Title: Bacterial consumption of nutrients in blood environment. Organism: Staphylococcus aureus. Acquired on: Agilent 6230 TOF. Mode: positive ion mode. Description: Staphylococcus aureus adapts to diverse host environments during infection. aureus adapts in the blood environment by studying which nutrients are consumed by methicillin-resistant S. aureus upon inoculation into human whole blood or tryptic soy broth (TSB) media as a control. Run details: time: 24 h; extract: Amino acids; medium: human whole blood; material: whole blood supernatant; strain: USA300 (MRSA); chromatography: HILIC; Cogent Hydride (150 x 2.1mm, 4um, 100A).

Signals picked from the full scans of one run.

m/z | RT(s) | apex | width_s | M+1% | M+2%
181.104 | 539 | 7.5e3 | 12 | - | -
108.038 | 539 | 6.6e3 | 15 | - | -
401.131 | 540 | 1.5e4 | 255 | - | -
526.776 | 540 | 1.0e4 | 8 | - | -
180.975 | 540 | 8.2e3 | 63 | - | -
321.145 | 540 | 8.0e3 | 37 | - | -
426.832 | 541 | 1.6e4 | 69 | - | -
208.894 | 541 | 1.2e4 | 55 | - | -
430.257 | 541 | 9.8e3 | 68 | - | -
445.303 | 541 | 9.6e3 | 188 | - | -
360.843 | 541 | 7.1e3 | 59 | - | -
400.124 | 542 | 2.9e4 | 15 | - | -
146.108 | 542 | 1.5e4 | 15 | - | -
127.012 | 542 | 1.3e4 | 15 | - | -
208.882 | 542 | 1.2e4 | 15 | - | -
547.361 | 542 | 1.2e4 | 15 | 49 | -
87.087 | 542 | 1.0e4 | 15 | - | -
594.750 | 542 | 9.9e3 | 58 | - | -
401.267 | 542 | 9.7e3 | 15 | - | -
445.293 | 542 | 9.7e3 | 15 | - | -
358.979 | 542 | 8.5e3 | 15 | - | -
489.316 | 542 | 8.3e3 | 15 | - | -
443.332 | 542 | 8.2e3 | 15 | - | -
365.162 | 542 | 8.1e3 | 15 | - | -
360.833 | 542 | 6.9e3 | 15 | - | -
100.002 | 542 | 6.8e3 | 15 | - | -
503.342 | 543 | 1.6e4 | 239 | - | -
442.805 | 543 | 1.5e4 | 56 | - | -
678.710 | 543 | 8.6e3 | 58 | - | -
88.113 | 543 | 6.6e3 | 42 | - | -
484.267 | 544 | 3.3e4 | 19 | - | -
102.085 | 545 | 3.0e4 | 15 | - | -
471.105 | 545 | 2.7e4 | 15 | - | -
194.116 | 545 | 2.1e4 | 15 | - | -
188.199 | 545 | 1.5e4 | 15 | - | -
442.796 | 545 | 1.4e4 | 15 | - | -
554.372 | 545 | 1.4e4 | 15 | - | -
292.845 | 545 | 8.9e3 | 15 | - | -
292.119 | 545 | 8.7e3 | 15 | - | -
112.995 | 545 | 8.5e3 | 15 | - | -
182.136 | 545 | 8.3e3 | 15 | - | -
635.418 | 545 | 8.2e3 | 250 | - | -
416.284 | 545 | 7.8e3 | 15 | - | -
180.964 | 545 | 7.2e3 | 15 | - | -
149.972 | 545 | 7.2e3 | 15 | - | -
416.045 | 545 | 6.8e3 | 15 | - | -
391.079 | 545 | 6.8e3 | 15 | - | -
357.240 | 545 | 6.8e3 | 12 | - | -
401.276 | 546 | 1.1e4 | 168 | - | -
526.770 | 546 | 1.0e4 | 11 | - | -
385.288 | 546 | 6.6e3 | 22 | - | -
276.882 | 547 | 1.0e4 | 65 | - | -
610.725 | 547 | 7.2e3 | 41 | - | -
131.113 | 548 | 2.6e4 | 15 | - | -
415.282 | 548 | 2.6e4 | 15 | - | -
358.834 | 548 | 2.0e4 | 15 | - | -
473.103 | 548 | 1.9e4 | 15 | - | -
516.244 | 548 | 1.6e4 | 15 | - | -
75.041 | 548 | 9.1e3 | 15 | - | -
497.257 | 548 | 8.5e3 | 15 | - | -
505.185 | 548 | 7.3e3 | 15 | - | -
438.379 | 548 | 7.2e3 | 15 | - | -
231.100 | 548 | 6.8e3 | 15 | - | -
694.685 | 548 | 6.2e3 | 50 | - | -
459.318 | 549 | 2.0e4 | 191 | - | -
510.792 | 549 | 1.3e4 | 62 | - | -
458.780 | 549 | 7.0e3 | 47 | - | -
322.196 | 549 | 6.9e3 | 18 | - | -
444.804 | 549 | 6.2e3 | 56 | - | -
482.287 | 550 | 7.3e3 | 73 | - | -
122.026 | 552 | 2.4e4 | 40 | - | -
233.089 | 552 | 1.6e4 | 57 | - | -
168.050 | 552 | 6.3e3 | 132 | - | -
241.165 | 553 | 2.6e4 | 43 | 18 | -
163.959 | 553 | 1.3e4 | 61 | - | -
290.858 | 554 | 2.9e4 | 53 | - | -
526.779 | 554 | 1.1e4 | 11 | - | -
181.116 | 554 | 8.1e3 | 17 | - | -
231.111 | 554 | 8.0e3 | 67 | - | -
504.341 | 554 | 7.0e3 | 61 | - | -
609.265 | 555 | 6.8e3 | 15 | - | -
525.804 | 556 | 2.1e4 | 16 | - | -
358.845 | 556 | 2.1e4 | 59 | - | -
472.334 | 556 | 1.3e4 | 16 | 66 | -
374.819 | 556 | 1.0e4 | 47 | - | -
292.856 | 556 | 9.6e3 | 48 | - | -
141.038 | 556 | 7.9e3 | 160 | - | -
601.272 | 556 | 6.2e3 | 14 | - | -
415.291 | 557 | 3.0e4 | 154 | - | -
484.315 | 557 | 2.7e4 | 7 | - | -
567.287 | 557 | 1.6e4 | 15 | 66 | -
927.660 | 557 | 1.6e4 | 14 | - | -
575.272 | 557 | 1.1e4 | 16 | 63 | -
473.337 | 557 | 1.1e4 | 105 | - | -
517.311 | 557 | 9.4e3 | 4 | - | -
636.428 | 557 | 7.5e3 | 304 | - | -
484.308 | 558 | 2.7e4 | 11 | - | -
122.015 | 558 | 2.5e4 | 18 | - | -
188.199 | 558 | 1.5e4 | 27 | - | -
82.986 | 558 | 1.4e4 | 27 | - | -
